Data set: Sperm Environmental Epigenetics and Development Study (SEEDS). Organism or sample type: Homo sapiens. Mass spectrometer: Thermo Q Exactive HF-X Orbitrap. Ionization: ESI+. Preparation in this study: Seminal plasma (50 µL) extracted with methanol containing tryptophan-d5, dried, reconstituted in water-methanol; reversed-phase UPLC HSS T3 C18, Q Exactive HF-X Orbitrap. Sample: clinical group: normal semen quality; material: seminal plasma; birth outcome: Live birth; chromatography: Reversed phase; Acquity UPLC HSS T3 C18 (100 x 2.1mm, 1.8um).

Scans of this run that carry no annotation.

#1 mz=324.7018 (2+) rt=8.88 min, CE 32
{"mz_values": [55.0545,72.0809,110.0714,159.1170,166.0613,213.0983,237.1335,250.1865,301.2177,301.6992,302.2006,306.6922,312.1665,315.6952,410.2793,411.2680,412.2915,428.2911,429.2937,456.2877,531.3190,532.3204], "intensity_values": [822,10000,4185,433,470,2034,710,683,601,4431,1459,593,1077,564,617,624,431,2617,705,609,3147,939]}

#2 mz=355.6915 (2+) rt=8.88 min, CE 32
{"mz_values": [99.0807,110.0715,119.0493,122.0722,136.0760,165.0564,167.0924,178.0615,182.0827,195.0876,299.1996,317.2113,319.1412,323.6803,337.1584,337.6815,338.1779,341.1288,346.6878,376.1629,426.2678,511.2892], "intensity_values": [1397,8492,1784,1589,10000,3659,5256,3760,3845,9691,7199,3055,2763,1532,1970,2785,2226,1244,3703,2973,1931,3306]}

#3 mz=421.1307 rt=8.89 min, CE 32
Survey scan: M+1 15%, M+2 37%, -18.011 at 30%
{"mz_values": [110.0717,121.0616,277.0777,295.0877,305.0479,329.0835,333.0740,385.1135,403.1218], "intensity_values": [2131,1481,1709,2049,4149,5468,1860,3689,10000]}

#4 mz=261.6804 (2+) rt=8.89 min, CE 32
{"mz_values": [69.8158,84.0804,84.9597,86.0945,109.0621,129.1027,133.0176,135.0123,136.0765,173.0838,201.0433,215.9628,218.8679,248.9022,420.3140,457.5604,465.3330], "intensity_values": [2965,4815,7422,3447,3170,4077,3392,5880,3783,4109,5999,3903,4001,5243,7415,4030,10000]}

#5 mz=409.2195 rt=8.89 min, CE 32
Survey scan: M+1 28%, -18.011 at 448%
{"mz_values": [70.0653,84.0449,129.1029,391.1810,394.0362,409.2218], "intensity_values": [393,349,371,754,355,10000]}

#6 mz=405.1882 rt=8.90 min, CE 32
{"mz_values": [56.9651,70.9435,183.0350,245.0503,263.0571,273.0841,289.0742,291.0893,302.7943,303.1584,307.0843,327.0923,329.1052,331.1191,345.1045,347.1174,361.1147,369.1366,373.2000,387.1469,387.2576,405.1826], "intensity_values": [520,284,400,403,585,787,2014,1698,355,319,3247,701,425,483,409,300,317,1783,1633,4531,340,10000]}

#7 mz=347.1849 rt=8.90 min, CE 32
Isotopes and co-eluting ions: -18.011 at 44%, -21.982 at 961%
{"mz_values": [136.0755,182.0242,215.1055,305.8577,311.1606,329.1767,347.1810], "intensity_values": [2556,2310,2771,2629,3430,4946,10000]}

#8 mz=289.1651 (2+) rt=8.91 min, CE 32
{"mz_values": [53.9928,60.0446,61.3604,90.9765,110.0717,133.1004,156.0780,165.0677,189.0903,225.0978,242.9290,243.1098,271.0663,271.1643,280.1573,299.2007,300.2076,317.2086,472.2817], "intensity_values": [1753,4861,1671,2472,8306,1669,10000,1802,4690,6333,5264,6162,3137,3279,1921,8569,2883,2620,3367]}

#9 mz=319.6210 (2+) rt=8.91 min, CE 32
{"mz_values": [84.0445,86.0965,102.0552,129.0667,130.0498,140.0032,202.8723,206.5929,218.8680,220.8851,255.5913,264.1053,264.6066,271.0958,283.0233,301.1416,310.6202,319.6208,366.0633,412.1773,422.1605,525.1498], "intensity_values": [2428,3293,633,534,465,296,270,331,280,334,765,1210,383,342,599,263,353,10000,814,422,251,701]}

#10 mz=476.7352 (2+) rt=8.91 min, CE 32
{"mz_values": [74.0597,84.0440,86.0967,97.5799,98.3817,102.0546,120.0807,132.1020,215.9727,355.1902,373.1975,377.1698,395.1803,459.1406], "intensity_values": [345,519,4512,299,269,510,976,2186,355,1114,1556,4789,10000,2533]}

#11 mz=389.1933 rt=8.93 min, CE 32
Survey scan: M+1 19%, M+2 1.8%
{"mz_values": [371.1827,389.1935], "intensity_values": [267,10000]}

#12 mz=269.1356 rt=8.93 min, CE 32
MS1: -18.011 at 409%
{"mz_values": [158.8381,163.0385,187.1855,222.9724,223.0145,224.9505,240.9680,242.9563,244.9446,254.9800,256.9590,269.1336], "intensity_values": [984,4211,943,1125,1279,1541,2458,1035,1531,2305,3455,10000]}

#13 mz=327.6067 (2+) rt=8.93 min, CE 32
{"mz_values": [84.0444,86.0965,88.0395,98.9842,102.0552,129.0675,132.1026,155.9747,227.0126,292.0383,295.6011,298.9985,304.6027,305.1071,310.0451,327.6073,364.0247,382.0350,382.1389,410.0305,410.1384,428.0432], "intensity_values": [4912,10000,428,633,1094,419,928,372,431,2211,885,699,2610,984,365,2661,2246,2339,444,1382,384,667]}

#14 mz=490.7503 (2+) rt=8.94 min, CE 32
{"mz_values": [72.0811,84.0447,86.0970,110.0713,119.0822,136.0755,156.0781,165.0539,182.0820,201.1207,262.1313,281.1585,358.1578,390.1392,395.1302,444.2884,591.1671,683.3557,745.1216], "intensity_values": [8029,1617,3733,7255,2107,7151,3609,7869,10000,1721,1180,1307,1389,1361,1714,5519,1272,1381,1314]}

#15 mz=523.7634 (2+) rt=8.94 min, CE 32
{"mz_values": [84.0445,86.0965,110.0713,120.0812,136.0762,186.0921,201.1249,207.1212,231.1116,232.1156,235.1172,297.1836,315.1955,333.2085,385.7091,386.2085,394.7153,585.3226,696.3097,697.3052,770.3962,788.4061], "intensity_values": [4907,1898,4302,9146,1472,1779,2659,1593,10000,1382,2561,1381,5845,3965,2732,1338,4575,1360,4199,1310,1586,2549]}

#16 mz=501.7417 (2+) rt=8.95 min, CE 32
{"mz_values": [72.0810,74.0601,84.0445,86.0966,110.0716,119.0836,136.0753,150.0564,173.0959,182.0812,203.1091,213.1291,279.1755,297.1823,302.7639,315.1955,316.2015,333.2088,389.1969,465.2259,773.3711,821.3994], "intensity_values": [2627,1354,1100,2502,1854,1034,1718,2942,1198,2930,1181,1903,2324,5137,1107,10000,1761,2634,1888,1061,1196,1171]}

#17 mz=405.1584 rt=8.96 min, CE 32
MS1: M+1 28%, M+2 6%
{"mz_values": [56.9639,237.0769,255.0909,259.0639,261.0850,265.0745,273.0887,277.0753,279.0925,289.0746,307.0846,313.1120,327.1306,329.1032,331.1234,347.1171,351.1260,369.1374,373.2026,387.1479,405.1591], "intensity_values": [311,206,331,617,396,214,232,356,318,296,301,249,338,287,347,201,287,1299,309,10000,9468]}

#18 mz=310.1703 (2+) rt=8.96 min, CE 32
{"mz_values": [60.0811,79.0543,81.0700,85.0285,93.0699,103.0394,105.0701,107.0855,110.0715,121.1016,131.0855,144.1024,149.0962,156.0769,157.0500,221.1008,249.0967,251.1283,267.1100,284.1718,299.2025,317.2107], "intensity_values": [507,373,560,10000,670,406,719,430,1091,1184,666,436,851,582,1230,363,615,1713,425,312,781,347]}

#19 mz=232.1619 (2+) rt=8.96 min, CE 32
{"mz_values": [71.0859,84.0810,84.9597,85.0283,99.0802,135.1052,143.0701,166.1048,173.0489,174.1283,181.1288,183.9120,199.9417,201.0474,214.1507,217.9536,219.0276,223.1570,223.2074,223.6586,317.2141,428.2810], "intensity_values": [435,1422,335,816,489,300,640,1719,635,365,589,1498,334,997,798,512,595,10000,440,2607,275,839]}

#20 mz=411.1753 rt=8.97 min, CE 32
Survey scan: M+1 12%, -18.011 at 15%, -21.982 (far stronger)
{"mz_values": [233.2353,239.1297,373.1629,375.1620,391.1693,393.1699,411.1733], "intensity_values": [126,124,123,110,264,586,10000]}

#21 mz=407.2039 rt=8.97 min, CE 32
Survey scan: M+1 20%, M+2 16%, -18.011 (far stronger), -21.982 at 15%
{"mz_values": [77.0593,96.9432,302.7972,315.1326,327.1205,335.1345,337.1362,345.1371,353.1436,363.1358,371.1522,389.1572,407.2016], "intensity_values": [151,170,208,198,255,215,280,1418,216,773,775,3252,10000]}

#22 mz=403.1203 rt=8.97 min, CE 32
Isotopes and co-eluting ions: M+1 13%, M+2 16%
{"mz_values": [53.0509,168.9937,202.9785,204.9928,208.9898,214.1900,277.0512,329.0806,331.0986,357.1110,367.0966,385.1092,403.1168], "intensity_values": [294,365,299,506,292,269,597,958,1589,377,537,2686,10000]}

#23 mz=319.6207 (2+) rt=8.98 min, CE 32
{"mz_values": [84.0443,86.0964,99.0807,110.0716,136.0758,156.0771,159.1169,202.8719,203.8798,205.1247,218.8676,220.8851,283.2031,301.1318,301.2164,304.9418,310.1800,319.6194,322.9530,323.9491,446.3015,474.3054], "intensity_values": [1497,1727,858,7441,8804,10000,1313,2549,900,879,2678,2939,1027,1737,2546,1080,1083,4036,2046,783,1875,1198]}

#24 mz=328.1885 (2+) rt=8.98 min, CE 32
{"mz_values": [91.0545,110.0715,119.0494,136.0759,137.0789,156.0771,159.1174,205.1210,283.2049,301.1297,301.2154,305.1866,305.6873,310.1793,319.1404,319.2114,319.6843,428.2921,446.3023,447.3064,474.2979,475.2994], "intensity_values": [575,3591,842,10000,509,4399,651,424,314,605,786,1046,297,1005,1356,432,384,716,2218,562,1489,383]}

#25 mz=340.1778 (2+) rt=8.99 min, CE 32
{"mz_values": [57.4146,74.6108,86.0963,100.1118,148.0459,180.7570,302.7896,340.1782,416.6227,657.3676,658.3702], "intensity_values": [106,90,351,90,94,103,114,10000,104,1978,425]}

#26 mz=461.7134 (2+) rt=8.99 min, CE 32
{"mz_values": [88.0395,110.0721,120.6912,130.0653,149.3788,159.0923,188.0703,253.0933,279.1784,297.1879,315.1971,333.2060,368.1219,420.7012,429.7040,430.2072,434.7025,438.7121,439.2163,443.7095,452.7108,572.2080], "intensity_values": [3607,6687,1605,8734,1638,10000,6850,7538,1744,2827,5073,3893,2656,2156,10000,3330,1905,5484,3835,2018,2678,3658]}

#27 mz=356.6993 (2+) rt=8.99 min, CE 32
{"mz_values": [86.0967,110.0715,136.0758,159.1183,165.0532,167.0925,178.0614,182.0812,195.0881,282.1839,296.1792,301.2163,319.2275,338.6898,347.6965,376.1609,410.2777,428.2909,456.2860,485.3136,513.3069,637.3596], "intensity_values": [964,6826,10000,1653,1664,1660,1538,2465,4253,951,1725,1689,980,2477,2002,2944,974,3782,2380,1350,1309,2859]}

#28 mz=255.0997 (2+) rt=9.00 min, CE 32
{"mz_values": [84.0447,99.0807,129.0700,139.0730,143.0856,145.1010,155.0850,157.1006,167.0865,169.1015,171.1168,173.0966,181.1021,185.1327,195.1172,197.1326,209.1314,211.1492,237.1638,240.9364,241.0374,398.1620], "intensity_values": [4003,1369,6338,1142,1483,2591,2794,1212,1178,2602,2477,3503,3554,2238,4306,1802,1079,5682,10000,2117,1505,1504]}

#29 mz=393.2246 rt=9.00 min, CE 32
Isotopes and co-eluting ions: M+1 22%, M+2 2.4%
{"mz_values": [375.2140,393.2248], "intensity_values": [1803,10000]}

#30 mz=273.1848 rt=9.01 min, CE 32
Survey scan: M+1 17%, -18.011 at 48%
{"mz_values": [95.0855,105.0700,117.0701,129.0701,131.0857,143.0857,145.1014,155.0857,157.1011,159.1172,169.1010,171.1167,181.1012,185.1330,195.1174,199.1122,203.1430,211.1484,229.1588,237.1637,255.1741,273.1831], "intensity_values": [540,414,366,1255,1010,480,1278,1290,443,360,501,1242,721,339,485,556,324,621,434,913,1825,10000]}

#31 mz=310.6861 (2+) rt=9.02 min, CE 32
{"mz_values": [60.0811,79.0540,84.0443,85.0285,86.0317,93.0699,110.0715,121.1017,131.0867,144.1030,149.0962,156.0765,157.0501,221.1031,249.0977,251.1306,267.1094,291.2307,292.6754,293.1715,296.9120,297.1090], "intensity_values": [518,434,626,10000,362,583,1248,1288,438,454,1198,554,377,486,627,1287,469,454,1200,705,924,354]}

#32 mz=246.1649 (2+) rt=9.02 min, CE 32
{"mz_values": [70.0656,71.0857,99.0805,112.0874,114.1031,133.0878,175.1196,180.1073,183.9124,185.9288,188.1463,195.1306,199.9431,201.9237,203.9382,213.9590,217.9539,228.1481,231.9700,237.1599,237.6624,246.1633], "intensity_values": [968,626,508,528,1052,494,627,2122,4910,817,435,476,1888,1160,888,1726,2484,1043,1201,10000,2529,3030]}

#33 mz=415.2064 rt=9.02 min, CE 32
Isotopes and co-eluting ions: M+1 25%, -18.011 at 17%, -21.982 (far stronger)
{"mz_values": [353.1751,371.1970,397.2007,415.2067], "intensity_values": [146,70,220,10000]}

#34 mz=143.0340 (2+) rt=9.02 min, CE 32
{"mz_values": [84.0444,84.9433,84.9599,98.0594,98.9587,103.0543,115.0551,125.0236,128.0622,141.0702,143.0340,145.0652,155.0591], "intensity_values": [151,134,189,249,265,387,704,182,6597,362,10000,163,258]}

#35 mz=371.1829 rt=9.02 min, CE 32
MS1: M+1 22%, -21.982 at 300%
{"mz_values": [72.9372,91.0543,192.7728,213.0353,227.0522,243.0492,291.0709,293.0929,317.2074,325.1238,351.1017,353.1109,371.1881], "intensity_values": [67,82,50,104,71,55,55,51,64,68,65,410,10000]}

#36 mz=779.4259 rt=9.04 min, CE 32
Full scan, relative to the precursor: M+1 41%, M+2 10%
{"mz_values": [329.1419,337.1450,347.1529,355.1578,365.1635,373.1687,391.1790,409.1898], "intensity_values": [723,213,2255,842,298,988,2615,10000]}

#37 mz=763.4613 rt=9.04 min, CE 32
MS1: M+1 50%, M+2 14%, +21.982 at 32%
{"mz_values": [313.1649,331.1766,357.1903,375.2097,393.2244], "intensity_values": [205,464,318,1473,10000]}

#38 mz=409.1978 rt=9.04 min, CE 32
{"mz_values": [56.9649,153.0218,165.0226,167.0377,209.0464,221.0875,229.0917,285.1154,311.1332,329.1424,337.1476,347.1526,355.1584,365.1667,373.1691,391.1793], "intensity_values": [323,289,401,287,387,463,698,279,983,3199,887,7808,2930,982,3699,10000]}

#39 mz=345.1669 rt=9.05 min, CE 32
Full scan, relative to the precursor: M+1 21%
{"mz_values": [72.9371,81.0333,91.0549,180.9974,189.0384,302.7646,327.1674,331.1222,345.1706], "intensity_values": [130,54,55,54,65,74,468,79,10000]}

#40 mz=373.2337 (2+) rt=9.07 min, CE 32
{"mz_values": [72.0806,110.0712,175.1198,206.1247,259.1450,265.1104,274.1874,299.1187,303.1589,312.1791,314.6920,315.1935,317.2094,323.7004,327.1125,345.1248,355.1516,364.2320,364.7314,391.1811,411.2477,426.2757], "intensity_values": [2208,7897,3365,2542,2675,1896,2969,3218,2371,3475,9469,2353,2530,6609,4561,4867,2278,10000,3244,3007,4414,3359]}

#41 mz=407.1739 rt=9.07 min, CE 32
{"mz_values": [72.9370,136.0763,199.0173,213.0375,277.0695,279.0852,302.7911,305.0952,315.1258,319.1223,327.1129,333.1394,335.1300,337.1330,345.1198,351.1176,353.1289,363.1259,371.1334,375.2177,387.1315,389.1548], "intensity_values": [657,387,357,450,379,447,385,351,788,575,1255,1325,682,818,4811,325,1004,5840,4637,1920,341,10000]}

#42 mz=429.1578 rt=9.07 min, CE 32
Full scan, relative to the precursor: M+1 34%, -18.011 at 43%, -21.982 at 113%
{"mz_values": [305.3587,339.1246,341.1102,343.1175,361.1268,363.8788,367.1244,379.1375,397.1459,411.1426], "intensity_values": [3386,9744,4504,7018,9281,3501,5931,6616,10000,9398]}

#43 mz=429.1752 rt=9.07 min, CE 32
{"mz_values": [176.9855,308.9436,339.1243,361.1240,367.1206,379.1379,397.1471,411.1492], "intensity_values": [3062,3301,7192,9258,6304,7349,10000,8198]}

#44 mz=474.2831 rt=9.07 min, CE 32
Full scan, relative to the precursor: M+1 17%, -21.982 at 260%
{"mz_values": [110.0712,175.9525,238.9086,299.1998,317.2108,374.1685,392.1802,430.2912], "intensity_values": [10000,4381,4552,6729,5890,9707,8956,6602]}

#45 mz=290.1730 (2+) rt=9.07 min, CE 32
{"mz_values": [60.0450,70.5808,110.0709,110.6134,156.0783,194.6500,203.8822,218.8679,220.8846,225.0995,243.1114,245.0679,272.1623,276.0652,281.1678], "intensity_values": [4748,3858,6656,4048,8746,4102,4071,10000,4745,4992,7078,6749,8669,4652,6188]}

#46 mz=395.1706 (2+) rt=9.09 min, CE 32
{"mz_values": [72.0806,88.0392,91.0541,107.0490,119.0493,136.0757,137.0798,182.0810,273.1372,300.1574,313.6389,328.6487,329.1454,337.6571,338.1559,377.2313,386.1625,386.6558,395.1723,511.2462,626.2732,627.2595], "intensity_values": [462,434,648,805,934,10000,560,450,670,370,889,474,1243,1974,485,819,435,454,7646,477,1592,403]}

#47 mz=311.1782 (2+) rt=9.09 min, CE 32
{"mz_values": [84.0447,85.0280,102.0559,110.0715,156.0774,159.1163,176.0825,218.8654,221.1035,249.0983,261.0381,267.1090,284.8789,285.1158,291.2323,293.1694,293.6682,296.9135,301.2139,302.1682,319.2247,446.2983], "intensity_values": [7168,3899,3588,10000,8356,3079,1660,1528,4471,7450,1577,8588,1611,1723,5274,7450,1957,3241,2303,1869,1647,3187]}

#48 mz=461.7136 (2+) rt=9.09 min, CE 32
{"mz_values": [81.0697,88.0394,110.0711,130.0660,159.0925,170.0622,188.0713,225.0984,235.0830,236.0695,253.0949,297.1841,315.1955,333.2092,368.1207,416.2817,420.6986,429.7076,430.2095,438.7114,443.7084,572.2071], "intensity_values": [1791,5000,8021,10000,9611,1947,5647,2550,2440,2165,9148,3726,8920,3491,3883,2473,3675,8008,3427,7351,2051,3662]}

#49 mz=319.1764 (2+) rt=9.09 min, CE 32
{"mz_values": [86.0966,93.0697,95.0844,110.0712,112.1130,131.0870,145.1013,156.0782,157.1037,159.1167,202.8730,213.0989,215.9851,218.8688,220.8843,221.1515,261.0426,301.1430,301.2146,304.9422,312.1687,322.9525], "intensity_values": [2014,1502,1370,8301,2043,1461,1590,3824,1294,1360,6565,3091,1416,6664,7559,1357,3586,2502,10000,3845,1440,4388]}

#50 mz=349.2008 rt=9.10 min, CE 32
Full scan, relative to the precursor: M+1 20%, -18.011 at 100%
{"mz_values": [69.0702,81.0698,99.0805,131.0861,145.0660,155.0865,159.0819,159.1179,161.0963,173.0966,185.0968,199.1124,201.1284,213.1271,215.1065,217.1223,219.1380,277.1603,289.1803,295.1695,313.1798,331.1898], "intensity_values": [1210,1769,1370,1209,1028,1181,1185,1631,1368,1483,1056,1064,1881,1360,1301,1186,1155,1180,1164,3875,10000,8613]}

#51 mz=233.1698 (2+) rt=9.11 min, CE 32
{"mz_values": [84.0809,84.9598,99.0802,153.1147,155.0387,155.0851,167.1127,173.0486,186.9999,189.0161,191.0596,201.0458,201.1602,205.0115,210.1676,210.6665,215.1590,215.6612,219.0225,224.1647,224.6663,402.2980], "intensity_values": [1113,894,625,587,1305,516,1490,3643,674,633,671,5234,578,1088,3324,909,2827,755,2749,10000,2482,638]}

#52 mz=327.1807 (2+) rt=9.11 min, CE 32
{"mz_values": [91.0543,98.9840,110.0715,119.0493,136.0759,137.0789,147.0444,156.0771,185.0949,203.1438,281.1905,299.2009,301.1319,302.1165,309.1701,317.2126,318.1740,318.6763,319.1396,426.2748,472.2799,473.2819], "intensity_values": [918,576,4204,1614,10000,677,884,6172,501,409,444,3137,1377,594,605,1965,2686,1006,2791,1071,2734,783]}

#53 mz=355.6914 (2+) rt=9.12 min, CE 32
{"mz_values": [110.0718,122.0720,136.0758,165.0553,167.0917,178.0620,182.0815,195.0879,242.1533,281.1898,299.2000,317.2117,318.1770,319.1426,323.6874,337.6837,341.1274,346.6849,347.1907,376.1619,426.2802,511.2879], "intensity_values": [9053,2834,10000,2798,4580,4036,3293,8745,1511,1334,8403,3049,1561,1940,1479,2236,1475,2966,1367,3369,1439,2979]}

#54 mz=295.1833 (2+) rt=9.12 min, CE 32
{"mz_values": [84.9601,110.0711,185.0565,190.8723,195.8755,201.8645,208.8828,218.8678,226.8938,236.8785,248.9027,250.8923,254.8888,257.1271,259.1430,262.8992,267.1763,268.9052,277.1541,280.9153,281.9130,495.8116], "intensity_values": [1239,1200,3085,2237,1210,1035,2867,1773,1070,5093,1985,4724,2330,2220,10000,1166,1066,3329,2297,1263,2223,1081]}

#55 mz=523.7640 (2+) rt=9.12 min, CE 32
{"mz_values": [84.0454,110.0725,120.0808,172.0745,186.0935,207.1258,231.1112,235.1221,259.1107,297.1855,315.1955,333.2085,385.7158,386.2045,394.7162,442.2679,460.2746,505.2411,567.2996,696.3143,770.4006,788.4148], "intensity_values": [3533,2950,8054,1568,1768,1885,10000,3126,1507,1680,5872,3047,1995,1287,3220,1892,1774,1915,1586,3947,1800,2794]}

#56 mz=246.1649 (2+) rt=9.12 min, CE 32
{"mz_values": [55.9347,84.9590,85.0280,133.0888,165.9015,167.9172,168.9255,183.8753,183.9124,185.9278,186.9374,199.9437,201.9226,203.9387,213.9593,217.9543,219.8721,219.9300,231.9694,232.9285,237.1591,237.6638], "intensity_values": [298,482,240,251,754,558,873,480,10000,1377,360,3826,2396,1232,3582,4937,297,405,2296,335,1001,421]}

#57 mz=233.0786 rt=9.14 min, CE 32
{"mz_values": [84.9601,99.0792,100.9909,155.0378,169.1003,171.0049,173.0139,173.0483,173.1275,175.0009,183.0328,186.9993,189.0163,191.0588,201.0458,205.0119,210.1649,215.1516,219.0223,220.9944,224.1643,233.0758], "intensity_values": [1803,867,646,2010,383,709,409,5947,422,771,609,658,943,983,7368,1895,858,612,4180,567,2430,10000]}

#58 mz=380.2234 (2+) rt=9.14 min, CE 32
{"mz_values": [62.7807,110.0718,112.0876,119.7489,159.1198,188.3275,189.1068,212.1115,268.1410,286.1530,299.2018,301.2158,348.2135,357.2191,362.2137,362.7061,371.2189,371.7168,380.2227,423.2066,568.4152,595.4239], "intensity_values": [534,1915,773,787,735,594,842,720,1232,2041,1185,722,1824,1107,1179,977,10000,3723,6270,989,606,564]}

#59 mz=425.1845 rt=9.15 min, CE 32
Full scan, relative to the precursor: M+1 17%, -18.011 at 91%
{"mz_values": [70.0651,110.0720,173.0486,223.0638,225.0413,241.0713,251.0601,263.0554,265.0704,279.0962,281.0723,301.9779,333.0938,345.1139,363.1253,389.1606,407.1465,425.1870], "intensity_values": [362,292,337,604,336,340,247,281,250,342,257,281,1222,333,634,683,1433,10000]}

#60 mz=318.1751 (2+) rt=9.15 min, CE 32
{"mz_values": [81.0699,131.0854,132.0892,136.0757,143.0854,145.1014,146.1042,158.1054,172.1203,186.1400,201.1263,202.1303,202.8736,218.8667,220.8836,259.1662,260.1734,272.2106,282.1922,290.2194,300.2043,322.9510], "intensity_values": [855,779,1007,805,845,1002,968,760,997,732,784,1011,913,884,1444,905,3712,727,2121,873,10000,736]}

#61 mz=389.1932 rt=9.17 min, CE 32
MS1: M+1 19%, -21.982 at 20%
{"mz_values": [371.1944,389.1946], "intensity_values": [255,10000]}

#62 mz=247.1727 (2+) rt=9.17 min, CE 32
{"mz_values": [70.0652,84.9598,114.1027,131.0856,159.1184,167.1167,181.1163,184.9119,186.9236,187.1471,214.9189,215.1652,215.6649,224.1702,224.6716,229.1625,229.6619,232.9285,233.0381,238.1677,238.6690,247.1724], "intensity_values": [594,670,1051,513,696,1331,977,946,503,1152,605,1821,706,3506,807,2401,826,660,567,10000,2269,5815]}

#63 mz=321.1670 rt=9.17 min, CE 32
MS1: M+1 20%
{"mz_values": [203.0715,204.0715,222.8848,285.1479,303.1572,303.2255,307.0820,321.1680], "intensity_values": [361,876,250,217,2433,365,242,10000]}
